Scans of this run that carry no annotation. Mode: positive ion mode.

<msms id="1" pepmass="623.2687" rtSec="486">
<mz_array>134.9830 135.1194 164.0656 164.9174 229.1583 256.0959 280.9927 290.2180 307.1071 314.1255 339.2841 349.2010 351.2197 503.3210 547.3306 552.8821 554.8820 579.2925 605.2845 621.2657 621.3981 623.2751</mz_array>
<intensity_array>15.88 15.59 16.47 34.11 14.71 15.59 16.47 16.17 19.41 20.29 19.41 15.00 17.94 37.94 16.17 17.36 16.17 16.17 17.65 15.88 19.41 100.00</intensity_array>
</msms>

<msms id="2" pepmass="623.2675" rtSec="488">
<mz_array>142.9398 163.0730 164.9212 167.0102 181.0828 200.9486 239.9443 253.1204 304.2623 309.1782 323.1165 339.2847 363.1008 381.1898 473.8495 481.3756 503.3133 504.3046 565.3477 591.2665 621.3858 623.2674</mz_array>
<intensity_array>13.37 13.37 41.89 16.20 14.90 13.88 16.46 14.14 14.65 19.53 13.62 30.86 13.62 16.97 13.37 15.43 43.70 19.53 13.88 13.88 16.46 100.00</intensity_array>
</msms>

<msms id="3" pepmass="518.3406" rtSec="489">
<mz_array>107.0861 133.1015 158.9595 171.0597 175.9485 205.1944 207.1777 217.1078 226.9569 288.9247 289.1141 364.6994 369.3318 449.1938 479.3590 480.3835 481.3642 482.3716 483.3849 503.2754 515.3931 518.3442</mz_array>
<intensity_array>17.87 18.44 15.27 15.56 14.99 18.44 26.22 14.99 20.46 20.18 17.29 14.12 14.40 17.87 14.12 15.84 88.77 100.00 18.44 15.27 20.75 63.13</intensity_array>
</msms>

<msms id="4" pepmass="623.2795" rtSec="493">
<mz_array>142.9421 164.9173 200.9555 211.0886 319.2573 337.2555 352.1876 374.2624 375.2215 467.2801 472.2781 503.3194 504.3269 532.2392 547.2345 563.3467 587.8404 591.2679 592.2572 621.2656 621.3857 623.2773</mz_array>
<intensity_array>14.06 46.88 17.86 16.08 12.50 14.95 24.33 14.06 18.30 24.55 12.50 12.95 20.53 15.17 14.73 38.40 12.72 29.91 18.75 16.97 20.98 100.00</intensity_array>
</msms>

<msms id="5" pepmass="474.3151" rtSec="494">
<mz_array>124.9545 174.9545 185.1275 193.1409 200.9494 221.1732 223.1131 333.2689 362.2555 387.3028 391.2097 393.2272 404.0873 405.2841 413.2561 432.8541 441.4214 457.2685 471.3503 472.2997 472.3768 474.3145</mz_array>
<intensity_array>9.79 9.41 11.32 9.98 10.17 9.41 13.62 11.32 9.98 9.59 9.21 15.93 9.98 9.79 11.32 13.44 11.52 9.41 13.82 10.75 14.21 100.00</intensity_array>
</msms>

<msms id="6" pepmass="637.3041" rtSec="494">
<mz_array>164.0860 173.1246 245.0764 264.1425 311.2574 373.2670 393.0889 430.9268 440.1972 488.9045 502.2083 503.2243 550.2460 551.2615 552.2646 577.2825 581.2446 582.2565 589.2357 608.3300 635.3365 637.3136</mz_array>
<intensity_array>23.51 27.49 29.08 24.30 26.29 33.06 30.69 25.90 21.12 23.11 21.91 38.26 22.31 35.06 33.06 28.69 100.00 26.68 22.71 24.30 26.29 44.21</intensity_array>
</msms>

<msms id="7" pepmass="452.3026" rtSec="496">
<mz_array>102.9706 104.1025 158.9645 187.0744 261.1305 281.0931 314.1082 317.1738 331.2922 335.1758 339.1554 349.2201 363.2943 369.2553 391.1236 408.2833 413.1474 413.2699 424.2441 437.1757 450.3943 452.3045</mz_array>
<intensity_array>7.89 8.53 6.28 6.28 7.41 8.86 7.24 10.79 8.86 8.70 6.92 7.41 6.28 6.92 7.24 6.92 6.92 8.70 7.09 6.28 7.57 100.00</intensity_array>
</msms>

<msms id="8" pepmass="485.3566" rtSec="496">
<mz_array>129.9897 156.0473 191.8986 200.9546 262.9152 272.1432 278.1181 289.2292 292.1950 311.2928 323.2063 333.1131 351.9664 397.0968 410.3408 424.3138 437.1465 452.3053 452.7922 466.3978 483.3674 485.3576</mz_array>
<intensity_array>12.25 10.47 12.02 13.37 9.36 14.26 12.47 9.58 8.02 9.36 10.91 10.25 8.91 8.69 9.13 10.69 12.92 40.53 8.69 8.47 8.02 100.00</intensity_array>
</msms>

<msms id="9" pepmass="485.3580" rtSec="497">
<mz_array>109.0993 157.0983 194.1300 197.0804 203.0847 204.9894 206.0136 233.1193 247.2408 257.2401 313.1956 329.1154 348.3172 419.2622 421.2450 434.2680 441.8154 468.4419 482.3621 482.4100 483.3710 485.3581</mz_array>
<intensity_array>9.94 9.16 8.23 7.14 6.68 9.01 8.70 7.76 8.85 9.78 7.30 6.52 10.10 7.92 9.63 7.14 8.54 10.25 11.18 8.39 6.99 100.00</intensity_array>
</msms>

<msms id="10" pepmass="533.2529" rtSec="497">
<mz_array>145.9297 197.0859 249.1879 262.9240 279.2276 313.2147 314.2178 365.1597 417.1012 436.6768 477.2224 486.1985 486.2336 489.2223 505.2630 506.2671 515.2451 516.2512 517.2526 517.2974 518.2396 533.2552</mz_array>
<intensity_array>9.80 11.77 9.63 11.77 10.34 9.45 9.98 13.55 9.80 11.23 9.98 20.14 10.52 9.45 13.01 10.16 73.44 45.63 16.58 11.41 11.58 100.00</intensity_array>
</msms>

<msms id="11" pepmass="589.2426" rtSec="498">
<mz_array>291.2332 295.1953 313.2047 321.1489 331.2171 339.1923 458.2319 479.3566 483.2183 484.2244 485.2294 514.2392 529.2259 530.2350 545.2551 546.2644 571.2411 575.3677 587.2291 587.3772 587.4320 589.2452</mz_array>
<intensity_array>3.15 12.24 3.11 6.88 6.52 4.39 3.55 4.17 3.86 4.08 3.41 4.66 15.12 3.59 8.56 8.96 3.06 3.20 22.09 3.33 3.20 100.00</intensity_array>
</msms>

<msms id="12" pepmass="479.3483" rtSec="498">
<mz_array>109.1034 111.1144 116.0795 121.0613 123.1150 133.9793 149.0255 150.0233 169.0277 220.2274 222.1869 256.1154 289.2191 293.2165 301.2128 331.2015 341.2074 421.2081 439.3172 477.3003 477.3917 479.3500</mz_array>
<intensity_array>1.49 1.13 2.02 1.69 1.42 1.20 1.18 1.28 1.35 1.30 1.37 1.16 1.40 1.52 2.02 1.11 1.49 1.23 1.20 1.42 1.13 100.00</intensity_array>
</msms>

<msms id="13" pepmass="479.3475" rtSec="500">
<mz_array>124.9992 129.9852 140.0637 158.9571 219.1302 240.1173 279.1414 283.1290 301.2176 351.2166 355.3087 357.1605 387.1390 392.2581 405.2651 412.8362 413.2124 419.3396 424.2771 464.3587 477.3310 479.3506</mz_array>
<intensity_array>8.82 12.01 8.26 8.63 9.19 12.38 9.19 7.88 17.44 10.13 10.69 6.76 11.07 9.19 10.13 6.94 9.75 8.82 9.19 12.01 9.38 100.00</intensity_array>
</msms>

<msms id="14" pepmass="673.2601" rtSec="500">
<mz_array>105.0652 158.9596 200.9483 242.0579 301.2102 315.1569 325.2096 336.9337 337.2999 360.2513 371.2047 384.3794 387.1899 408.2232 450.2636 451.2016 473.5080 535.4233 600.2198 657.4263 658.3455 673.2624</mz_array>
<intensity_array>8.51 10.69 13.85 8.51 14.69 7.85 8.18 9.85 9.18 8.18 8.01 9.68 9.01 8.68 8.18 8.85 8.85 8.35 8.68 8.85 9.35 100.00</intensity_array>
</msms>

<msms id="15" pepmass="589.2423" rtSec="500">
<mz_array>158.9633 249.1596 290.1813 313.1693 313.2096 314.6730 321.1489 321.2085 330.1704 479.3332 486.2510 507.2949 527.2078 528.2188 528.3322 530.2277 544.2412 587.2274 587.3060 587.4016 587.4493 589.2454</mz_array>
<intensity_array>12.56 12.56 14.79 14.12 24.89 13.67 33.86 24.44 11.66 16.14 18.16 18.38 20.63 11.88 12.78 18.62 12.11 83.84 11.88 15.03 11.88 100.00</intensity_array>
</msms>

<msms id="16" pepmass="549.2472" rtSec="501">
<mz_array>121.1050 157.1006 269.0414 270.0297 282.1317 297.1279 301.2243 350.8732 375.2684 464.3198 474.2009 476.2068 477.2294 477.2811 503.2419 504.2499 521.2581 522.2603 522.3062 523.2800 534.2355 549.2488</mz_array>
<intensity_array>10.38 9.63 10.38 11.32 11.51 10.94 12.65 9.63 9.63 11.89 10.00 39.62 11.32 19.62 24.72 17.92 9.63 24.90 9.81 12.83 12.45 100.00</intensity_array>
</msms>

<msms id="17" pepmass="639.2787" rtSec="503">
<mz_array>249.1434 290.1808 293.1248 309.1188 353.3002 354.3022 371.2166 390.2538 480.2501 490.9529 559.2382 565.2390 566.2417 567.2420 567.2752 580.2659 581.2681 607.2529 619.2675 620.2369 637.2771 639.2862</mz_array>
<intensity_array>13.95 11.66 14.53 12.24 16.06 12.24 22.75 11.85 13.77 11.85 21.98 41.31 24.10 15.49 12.43 18.54 16.44 24.48 11.47 14.34 20.65 100.00</intensity_array>
</msms>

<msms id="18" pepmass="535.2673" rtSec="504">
<mz_array>107.0860 174.1080 177.0854 221.1319 249.0965 249.2221 251.1265 266.1778 279.1976 327.2365 329.2333 365.2353 391.2532 397.3394 405.3047 406.7805 470.3643 507.2912 508.2745 532.3877 533.2540 535.2715</mz_array>
<intensity_array>8.97 11.74 9.30 9.63 8.48 8.48 8.32 9.30 8.65 8.00 9.79 8.15 8.32 8.32 9.63 8.15 8.65 8.65 8.32 8.97 12.89 100.00</intensity_array>
</msms>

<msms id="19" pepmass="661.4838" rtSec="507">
<mz_array>121.1048 125.0968 159.1162 161.1370 181.0987 233.1248 260.1533 267.1363 271.2112 319.2252 327.2304 340.2185 351.2195 377.2301 379.2615 383.2829 391.2489 457.1732 628.4017 659.2686 659.3892 661.4879</mz_array>
<intensity_array>5.92 3.80 4.18 3.80 3.73 3.67 3.92 3.67 3.54 3.73 3.67 4.05 4.82 7.79 3.54 4.25 5.34 3.60 3.67 3.60 4.63 100.00</intensity_array>
</msms>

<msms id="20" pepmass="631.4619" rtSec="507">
<mz_array>179.0690 226.9510 227.1921 281.1694 293.1557 305.2314 321.2321 327.2255 328.2279 349.2156 351.0852 359.2198 360.2203 361.2257 365.1208 401.8340 464.0190 494.1858 513.3431 548.3477 571.2873 631.4601</mz_array>
<intensity_array>9.38 14.15 9.22 9.54 15.73 9.22 9.86 100.00 26.88 10.81 9.06 21.62 15.10 11.29 8.91 9.06 9.22 11.93 9.06 12.72 8.75 10.81</intensity_array>
</msms>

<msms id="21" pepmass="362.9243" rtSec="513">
<mz_array>123.0202 140.0355 143.0924 158.9636 191.1083 195.1240 203.0905 226.9489 245.0427 262.0609 263.1930 293.1281 302.2098 306.2678 315.2320 323.2603 324.2271 361.1775 361.2459</mz_array>
<intensity_array>19.45 23.60 19.45 100.00 14.82 23.14 22.22 43.97 18.05 23.60 23.60 22.22 23.60 26.86 22.22 20.83 23.60 20.83 18.52</intensity_array>
</msms>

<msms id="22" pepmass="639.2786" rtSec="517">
<mz_array>226.9566 227.9554 301.2101 310.9425 345.2417 362.2303 369.1968 371.2245 464.9087 521.3301 536.2808 552.2755 559.2383 569.3220 579.2625 580.2839 581.3321 582.3450 637.3059 637.3510 637.4149 639.2811</mz_array>
<intensity_array>17.79 18.79 18.46 18.46 19.13 19.80 21.81 19.46 21.14 18.46 21.47 45.97 18.46 19.13 38.26 25.83 19.80 24.16 18.79 18.46 53.71 100.00</intensity_array>
</msms>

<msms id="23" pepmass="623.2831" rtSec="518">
<mz_array>200.9531 226.9574 274.1532 280.1999 315.2206 503.3085 535.2684 545.2570 546.2544 547.2610 564.2742 573.2488 574.2581 579.2746 591.2642 605.2762 606.2866 607.2834 621.2759 621.3904 621.4879 623.2888</mz_array>
<intensity_array>5.15 5.42 4.19 4.39 4.87 4.46 6.04 27.25 18.66 7.48 6.18 9.27 5.56 7.48 6.66 32.13 21.14 9.33 6.04 23.00 4.39 100.00</intensity_array>
</msms>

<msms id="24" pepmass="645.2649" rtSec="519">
<mz_array>200.0615 200.9503 226.9468 231.0940 239.9232 239.9602 279.1149 372.2140 373.2319 374.9104 471.3195 483.2717 547.2728 560.3158 575.3058 586.2408 588.1168 607.3941 613.2481 642.4232 643.1562 645.2682</mz_array>
<intensity_array>14.32 16.75 16.99 14.07 15.30 24.27 19.18 11.41 15.30 14.32 10.44 13.11 13.59 10.68 11.65 24.27 13.83 12.13 36.40 10.93 15.77 100.00</intensity_array>
</msms>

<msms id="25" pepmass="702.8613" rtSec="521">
<mz_array>158.9639 202.1725 202.9882 226.9506 262.1542 276.1469 307.1982 310.9314 329.1008 341.2074 351.8806 362.9248 367.1017 377.3069 399.1862 437.1716 469.9074 499.8259 633.2864 635.2813 636.3151 686.4586</mz_array>
<intensity_array>21.98 11.57 12.04 100.00 11.80 11.80 12.27 14.36 12.04 15.05 11.80 11.80 10.88 12.27 12.27 11.11 10.88 11.80 10.65 9.95 10.19 11.57</intensity_array>
</msms>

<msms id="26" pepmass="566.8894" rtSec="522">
<mz_array>157.0981 158.1124 158.9625 221.1585 224.9332 226.9510 227.1383 229.9363 237.1288 259.2362 296.8808 331.2919 349.2161 365.0070 365.2466 366.9221 372.1595 387.3657 461.1857 497.3368 550.3302 564.3687</mz_array>
<intensity_array>9.45 12.01 52.34 10.43 10.04 100.00 9.64 6.30 5.91 10.43 8.07 11.61 8.86 7.48 6.49 10.24 7.68 10.43 6.49 5.51 6.30 6.30</intensity_array>
</msms>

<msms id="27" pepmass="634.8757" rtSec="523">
<mz_array>136.1230 158.9646 226.9512 302.1332 322.2550 329.1116 330.1012 343.2282 362.9284 430.9127 466.2298 467.3177 472.9273 485.9038 550.3489 572.8395 573.4351 631.3340 631.4491 632.3296 633.1406 633.2899</mz_array>
<intensity_array>14.82 13.89 100.00 13.57 14.20 34.89 15.73 13.89 14.20 31.18 13.57 17.90 15.73 14.50 16.05 14.50 18.52 15.43 13.57 14.50 13.27 13.89</intensity_array>
</msms>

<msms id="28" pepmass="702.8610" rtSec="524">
<mz_array>143.0850 158.9606 226.9540 294.9485 302.0709 315.1352 315.1882 316.1393 356.1414 361.1995 362.9253 380.2113 430.9091 438.7787 447.3200 451.7760 609.3318 635.2955 659.2849 660.3036 678.3047 699.9816</mz_array>
<intensity_array>21.07 17.61 100.00 18.55 16.36 19.81 19.81 15.41 18.87 16.36 20.43 15.10 28.93 27.05 17.92 20.13 16.66 15.41 21.07 33.33 28.30 16.98</intensity_array>
</msms>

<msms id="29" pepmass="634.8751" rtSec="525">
<mz_array>158.9651 164.9155 173.1276 226.9514 233.1528 239.1747 307.1147 310.9246 315.1380 355.2038 513.3536 517.3181 553.1454 554.3302 560.5231 574.0606 575.3392 577.9342 598.3953 615.4350 631.5353 632.5059</mz_array>
<intensity_array>13.43 10.63 9.14 100.00 8.95 11.38 9.70 11.00 22.77 9.33 9.89 9.14 9.14 10.82 11.19 12.13 10.26 8.95 9.52 9.70 11.38 9.70</intensity_array>
</msms>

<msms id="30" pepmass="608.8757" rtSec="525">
<mz_array>117.0745 174.9575 191.1414 192.1084 200.9517 215.1887 224.2863 268.9290 293.1470 294.9231 307.1291 308.1165 336.9292 341.2269 354.2592 362.9384 366.0998 487.3271 490.7908 538.3657 541.2880 607.3598</mz_array>
<intensity_array>18.07 20.00 13.87 17.74 100.00 16.13 20.97 15.16 15.81 14.84 14.51 14.84 29.35 18.38 17.74 13.22 20.64 13.55 20.32 16.77 18.38 13.55</intensity_array>
</msms>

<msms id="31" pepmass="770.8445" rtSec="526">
<mz_array>184.0788 200.1600 226.9513 261.1436 277.1004 315.1323 346.8925 362.9280 374.2941 379.2658 381.2994 385.2307 430.9101 501.1887 503.1509 574.3181 602.8901 611.3833 631.4302 638.3503 701.3211 767.6183</mz_array>
<intensity_array>16.13 14.95 100.00 15.83 14.07 14.37 16.13 59.81 14.66 16.71 32.25 13.78 24.34 14.95 17.00 15.83 16.13 14.95 18.47 14.66 16.42 26.39</intensity_array>
</msms>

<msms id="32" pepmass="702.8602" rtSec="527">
<mz_array>141.0736 181.1687 182.1180 201.1861 226.9504 294.9460 341.2331 354.1092 359.1981 362.9274 391.0764 401.3004 430.9109 485.2421 598.4268 637.2952 659.2980 660.4866 661.2183 685.4683 700.3779 700.4688</mz_array>
<intensity_array>7.74 7.59 7.28 8.65 100.00 10.93 7.14 8.80 8.34 13.35 8.20 7.59 7.14 7.59 8.65 7.89 8.65 8.20 8.65 7.59 8.80 8.50</intensity_array>
</msms>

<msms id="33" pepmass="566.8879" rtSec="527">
<mz_array>142.9376 158.9620 161.1172 171.1222 175.1286 211.0485 226.9528 228.9508 247.1061 253.1017 273.1653 277.1797 291.2263 337.1463 362.9154 391.2536 409.2853 489.3057 525.2443 527.3216 537.2714 565.3578</mz_array>
<intensity_array>15.38 46.97 10.16 10.71 15.38 12.63 100.00 12.36 12.92 17.03 19.51 12.63 13.46 12.92 13.46 12.92 10.71 14.83 10.99 14.28 12.92 15.11</intensity_array>
</msms>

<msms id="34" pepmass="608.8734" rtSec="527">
<mz_array>116.0560 158.9631 164.9178 187.9410 200.9505 226.9476 257.1100 266.9677 270.9790 283.1088 294.1681 307.1279 336.9225 355.1398 471.2975 489.2883 513.2675 576.3887 576.8770 577.3885 593.3258 607.2809</mz_array>
<intensity_array>17.19 15.62 20.00 14.06 100.00 16.87 17.19 15.94 16.25 15.62 15.62 22.81 24.06 17.50 16.25 14.38 19.07 31.25 14.38 28.76 14.38 19.69</intensity_array>
</msms>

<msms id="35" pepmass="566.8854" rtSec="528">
<mz_array>90.9789 158.9649 159.9775 168.0538 184.8844 195.1129 226.9517 228.9540 237.1323 247.1282 294.9406 309.1899 313.1781 391.3247 407.3553 409.2575 429.3510 463.3437 470.3177 526.3947 527.2672 565.3347</mz_array>
<intensity_array>11.22 54.15 9.51 11.71 14.15 14.88 100.00 13.42 10.00 13.90 12.44 14.88 14.64 12.44 10.49 10.97 10.49 10.49 10.49 11.46 16.59 16.59</intensity_array>
</msms>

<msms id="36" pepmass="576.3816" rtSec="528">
<mz_array>121.0964 175.9566 211.1123 226.9576 271.1234 288.9182 323.2003 324.2164 362.9384 372.9707 389.3038 404.9128 434.8822 438.8964 441.3096 443.3061 462.3969 515.3757 531.3972 543.8376 544.3575 574.4191</mz_array>
<intensity_array>58.98 75.65 56.41 60.25 51.27 84.64 69.21 56.41 60.25 51.27 52.57 57.68 58.98 51.27 100.00 71.81 56.41 61.52 67.97 69.21 61.52 61.52</intensity_array>
</msms>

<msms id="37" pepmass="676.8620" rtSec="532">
<mz_array>109.1117 158.9620 198.9565 200.9525 223.0925 226.9468 233.1221 268.9342 293.1550 316.1891 336.9253 337.9176 365.2065 377.1907 520.1616 566.2806 587.2626 588.2654 590.2802 613.0863 643.2618 675.2823</mz_array>
<intensity_array>24.67 19.80 19.80 100.00 16.55 26.61 17.86 17.53 21.11 16.88 61.38 17.53 19.48 21.42 16.55 36.04 49.02 23.38 34.74 16.24 39.94 70.12</intensity_array>
</msms>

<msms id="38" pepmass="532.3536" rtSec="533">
<mz_array>111.1248 158.9644 174.9547 175.9511 200.9506 226.9456 262.9188 276.9344 319.2505 326.8983 362.9309 379.8856 438.1706 444.3536 459.3073 463.3339 475.3282 489.3054 528.6108 529.3495 530.4034 532.3601</mz_array>
<intensity_array>15.23 6.35 5.71 5.24 7.46 8.25 7.30 10.79 9.68 8.41 8.09 6.82 6.82 9.36 8.25 6.98 7.78 6.82 6.98 6.82 13.81 100.00</intensity_array>
</msms>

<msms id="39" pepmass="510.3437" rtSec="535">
<mz_array>123.0423 158.9748 172.9783 220.9399 226.9464 288.9080 306.9612 307.9488 314.0556 328.8771 329.2418 343.1882 359.2172 364.3008 378.9131 381.2955 395.3466 432.3624 441.2885 454.8276 465.4016 510.3448</mz_array>
<intensity_array>5.60 6.01 6.29 7.10 7.10 6.29 8.88 5.05 5.60 6.15 7.92 5.60 5.33 8.33 4.64 4.78 7.51 5.60 7.24 5.19 5.74 100.00</intensity_array>
</msms>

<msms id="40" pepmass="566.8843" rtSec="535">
<mz_array>90.9769 135.0758 158.9644 199.1364 213.1557 219.1125 225.0500 226.9048 226.9496 227.9505 228.9660 248.8958 259.9229 295.2171 299.1832 310.1424 504.2943 513.2948 532.2345 532.3469 548.3999 565.2346</mz_array>
<intensity_array>13.01 13.98 52.54 10.85 13.01 12.29 12.52 13.01 100.00 20.96 12.29 13.73 13.26 11.08 10.12 10.60 11.33 10.36 13.49 18.80 10.36 13.01</intensity_array>
</msms>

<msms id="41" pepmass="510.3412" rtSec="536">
<mz_array>200.9498 217.1434 275.1725 276.8720 288.9150 304.9748 308.8892 374.8990 379.1514 405.9189 424.8886 430.9197 431.3040 434.8866 444.3503 462.2346 482.5897 508.2532 508.3563 508.4283 508.5988 510.3450</mz_array>
<intensity_array>12.82 10.99 8.70 8.92 8.01 10.07 8.70 10.30 8.70 14.65 12.59 11.44 15.78 8.92 7.78 11.44 8.01 10.53 11.67 16.70 13.96 100.00</intensity_array>
</msms>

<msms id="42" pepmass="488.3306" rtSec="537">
<mz_array>90.9922 121.1030 200.9493 216.9219 218.9184 226.9533 226.9890 264.9266 353.9337 381.3074 398.1814 421.3026 423.3148 434.0565 444.3167 445.8997 449.3144 449.3524 467.8395 480.8818 486.3657 488.3313</mz_array>
<intensity_array>6.55 6.25 6.25 5.21 9.08 8.63 6.10 8.63 5.36 8.63 5.06 6.40 8.33 6.40 6.99 8.48 5.80 5.21 4.76 8.33 6.10 100.00</intensity_array>
</msms>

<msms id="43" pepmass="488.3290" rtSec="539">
<mz_array>158.9549 172.1107 177.1071 200.9477 226.9531 276.9451 294.9338 305.0852 317.1816 325.1815 336.9242 404.1488 420.3517 423.2906 429.2485 432.8267 440.2364 443.3376 451.0038 472.3015 486.3266 488.3318</mz_array>
<intensity_array>17.65 15.00 12.94 27.64 14.71 13.53 12.35 16.17 19.41 20.59 12.35 11.77 12.35 16.17 16.17 18.82 14.71 19.12 15.00 13.23 14.12 100.00</intensity_array>
</msms>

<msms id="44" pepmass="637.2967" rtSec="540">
<mz_array>158.9638 179.1444 205.0411 207.1010 226.9534 320.8644 327.1873 329.2481 329.2786 505.4272 516.3666 517.3297 518.3405 545.2529 546.1338 546.2640 573.2583 605.2808 606.2807 634.1612 635.1567 637.2992</mz_array>
<intensity_array>26.44 19.63 18.07 19.10 84.81 15.44 14.66 24.34 18.07 14.66 14.14 25.93 25.12 31.42 14.14 17.27 18.07 65.72 35.60 21.73 15.97 100.00</intensity_array>
</msms>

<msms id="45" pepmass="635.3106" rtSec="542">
<mz_array>117.0939 158.9632 175.9514 191.0999 225.0679 226.9527 227.9558 235.1689 259.0221 294.9441 315.1394 362.9191 379.2271 517.3184 523.2761 548.3721 573.2551 605.2845 605.3653 633.1495 633.4260 635.3065</mz_array>
<intensity_array>17.29 33.33 20.68 15.73 15.43 100.00 16.36 18.52 17.59 20.06 15.12 15.73 15.73 35.50 15.73 16.98 20.37 51.22 15.73 15.43 17.90 20.68</intensity_array>
</msms>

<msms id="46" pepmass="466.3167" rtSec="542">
<mz_array>107.9653 129.9876 158.9597 184.8871 206.1937 219.1362 226.9519 265.1273 265.9600 295.1214 322.3342 329.2476 341.3106 353.2599 359.1984 403.2806 410.3251 448.4624 454.2040 463.3108 464.3118 466.3213</mz_array>
<intensity_array>14.71 15.32 10.21 13.82 15.01 14.11 27.03 9.91 18.62 13.82 11.71 16.82 14.11 12.31 14.11 13.51 9.61 10.21 11.11 17.42 15.32 100.00</intensity_array>
</msms>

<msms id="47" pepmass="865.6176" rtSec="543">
<mz_array>129.9873 158.9589 226.9490 261.1366 329.9782 378.9008 420.8972 430.9167 451.9155 455.3532 492.2281 532.2956 570.8453 594.8190 595.3141 610.8753 624.8649 829.8383 831.6221 862.8143 863.6797 865.6212</mz_array>
<intensity_array>10.07 10.94 15.28 9.89 10.42 8.33 8.51 9.03 8.16 9.03 8.51 11.29 9.38 8.86 7.81 9.55 8.33 8.68 10.24 9.38 8.33 100.00</intensity_array>
</msms>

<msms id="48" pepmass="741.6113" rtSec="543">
<mz_array>121.1027 159.1149 200.9500 226.9509 329.2411 336.9311 362.9263 369.2014 373.2660 378.2851 380.3214 381.3219 468.8887 472.9013 534.3178 540.4861 572.7775 641.2132 707.4870 718.8383 735.2018 741.6119</mz_array>
<intensity_array>7.59 6.41 12.43 10.21 6.81 17.02 6.41 8.64 7.20 6.94 20.95 6.81 6.15 9.30 6.68 6.15 7.07 6.41 10.21 6.28 6.68 100.00</intensity_array>
</msms>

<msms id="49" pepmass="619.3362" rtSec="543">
<mz_array>143.1040 153.1298 199.1051 202.9539 225.0346 273.1517 279.9129 294.9259 329.2375 349.1730 350.1799 365.1704 365.2731 395.9317 431.8568 465.2075 503.3256 537.3242 612.1992 617.2074 617.5009 619.3394</mz_array>
<intensity_array>14.45 11.14 13.27 16.35 10.66 15.88 14.70 10.90 11.14 30.57 11.14 11.61 11.38 10.19 14.22 12.56 10.19 12.32 12.08 10.42 19.19 100.00</intensity_array>
</msms>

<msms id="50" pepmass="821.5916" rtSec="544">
<mz_array>117.0872 158.9894 159.9620 163.1111 184.0703 200.9572 226.9548 242.9283 363.9279 424.2518 439.3250 458.7655 472.9142 547.0947 605.8880 631.4739 646.3587 704.5118 757.2297 803.2588 818.6568 821.5934</mz_array>
<intensity_array>5.17 7.44 6.81 7.06 5.04 6.81 5.30 5.93 5.42 6.43 5.17 6.81 5.17 6.18 6.05 5.80 6.18 5.67 5.17 5.30 7.06 100.00</intensity_array>
</msms>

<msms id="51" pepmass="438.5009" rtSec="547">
<mz_array>128.9596 139.1093 158.9623 207.1380 214.2491 221.0940 242.2936 243.2829 268.1237 296.0764 337.1944 346.7668 358.8858 368.2624 369.2523 399.2505 438.5066</mz_array>
<intensity_array>7.98 7.79 10.76 9.65 10.39 11.32 6.30 7.23 8.35 7.98 8.35 10.39 5.75 6.68 7.42 6.87 100.00</intensity_array>
</msms>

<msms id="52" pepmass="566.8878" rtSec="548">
<mz_array>98.0392 121.1006 135.1176 137.0607 145.0992 158.9618 159.1154 175.1448 192.1472 197.1280 220.1798 225.1617 226.9494 227.9636 231.1759 262.1772 277.1702 306.1845 367.1061 476.3615 496.4509 565.3329</mz_array>
<intensity_array>12.57 7.97 7.97 7.57 13.24 30.13 7.43 7.84 14.87 7.30 7.30 8.25 100.00 9.33 7.97 7.16 8.78 8.78 7.30 10.27 7.03 11.76</intensity_array>
</msms>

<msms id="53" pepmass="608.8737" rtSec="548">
<mz_array>137.1446 153.0934 157.0311 158.9623 159.0853 180.0110 200.9522 201.9550 226.9486 268.9456 281.2305 336.9290 341.2043 379.9214 381.1988 394.2201 395.1809 439.5182 458.1533 489.2933 605.2679 607.2770</mz_array>
<intensity_array>14.99 11.99 15.26 33.79 11.44 13.35 100.00 15.53 31.88 14.99 13.35 28.34 20.17 26.71 13.62 14.17 14.17 16.08 12.54 14.44 17.44 13.07</intensity_array>
</msms>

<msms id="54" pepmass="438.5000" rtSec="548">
<mz_array>108.9748 159.1204 209.0759 212.2388 214.2499 215.2560 221.0792 226.9470 234.9769 242.2823 243.0997 270.3018 310.9459 377.2302 387.0456 433.7627 438.5017</mz_array>
<intensity_array>9.06 9.23 4.78 8.24 8.07 8.90 6.76 8.24 9.39 9.23 2.64 9.72 8.90 9.56 5.11 4.61 100.00</intensity_array>
</msms>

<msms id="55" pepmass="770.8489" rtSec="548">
<mz_array>158.9648 184.0686 226.9499 227.9525 289.0775 294.9434 315.1644 336.9358 359.8704 360.3232 361.3443 362.9290 398.9085 430.9081 457.4081 470.3613 493.0910 497.8398 563.2834 767.5323 767.6143 768.3845</mz_array>
<intensity_array>24.76 11.90 100.00 10.95 12.38 10.95 10.95 12.14 12.14 11.43 12.85 35.72 11.90 20.24 15.48 12.38 12.62 11.19 11.66 10.95 20.24 11.19</intensity_array>
</msms>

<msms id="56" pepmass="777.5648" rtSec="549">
<mz_array>164.9212 185.1282 200.9494 226.9547 312.9284 360.3347 362.9275 379.3476 396.1707 430.9200 432.9259 436.8721 438.5075 439.1471 439.5183 440.5049 511.9077 527.1946 605.9047 612.3588 693.2133 777.5720</mz_array>
<intensity_array>14.14 14.67 29.35 24.18 18.20 14.94 16.85 15.76 15.76 15.76 22.01 19.02 47.83 20.39 16.03 27.44 14.40 16.31 17.66 16.85 20.65 100.00</intensity_array>
</msms>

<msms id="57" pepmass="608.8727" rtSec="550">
<mz_array>96.9252 131.0677 172.9812 200.9503 226.9503 241.9283 242.9384 268.9717 270.9861 306.1741 310.9300 327.2195 329.1230 336.9316 346.2741 362.9181 365.1146 438.5092 493.2811 514.3602 547.2734 606.3947</mz_array>
<intensity_array>8.59 8.59 8.59 100.00 8.75 9.59 10.10 8.92 9.59 8.25 8.25 10.61 8.59 25.07 8.25 8.42 9.26 9.09 12.29 8.25 8.59 8.59</intensity_array>
</msms>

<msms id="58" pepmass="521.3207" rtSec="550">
<mz_array>131.0814 142.9380 158.9593 186.0934 200.9522 201.9522 307.1046 307.2162 329.1844 331.1806 375.3464 385.1842 416.7401 421.1803 451.3632 452.2767 481.3884 491.3294 519.2373 519.2736 519.4233 521.3247</mz_array>
<intensity_array>5.37 34.52 13.05 11.00 8.95 12.02 9.72 11.51 11.51 11.51 9.72 13.55 9.72 12.54 9.72 14.06 12.54 4.09 12.27 6.14 8.70 100.00</intensity_array>
</msms>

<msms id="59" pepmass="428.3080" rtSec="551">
<mz_array>90.9772 158.9633 160.8396 175.1051 226.9483 233.1682 252.8742 317.1317 317.1601 426.2599 428.3086</mz_array>
<intensity_array>15.88 100.00 8.91 15.32 16.43 16.15 11.42 7.52 4.46 5.01 11.15</intensity_array>
</msms>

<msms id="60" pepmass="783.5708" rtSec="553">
<mz_array>288.9278 294.9464 301.1353 309.1158 313.2690 352.8963 379.9210 393.2961 394.3001 395.3024 397.3983 411.3125 413.2652 413.3452 414.2701 440.8739 447.8884 514.8732 645.4837 656.8441 780.0606</mz_array>
<intensity_array>2.79 2.71 3.37 2.17 2.71 2.04 2.17 100.00 22.69 4.54 2.04 2.33 41.63 2.46 8.03 2.29 3.29 2.54 2.75 2.79 2.04</intensity_array>
</msms>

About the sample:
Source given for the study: Scleractinia
Instrument: maXis
Preparation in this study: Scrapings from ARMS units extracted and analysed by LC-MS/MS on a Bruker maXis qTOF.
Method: maXis qTOF LC-MS
Setting: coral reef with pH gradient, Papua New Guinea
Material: ARMS unit scrapings
Data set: Papua New Guinea pH gradient ARMS
Tags: marine, coral, ARMS
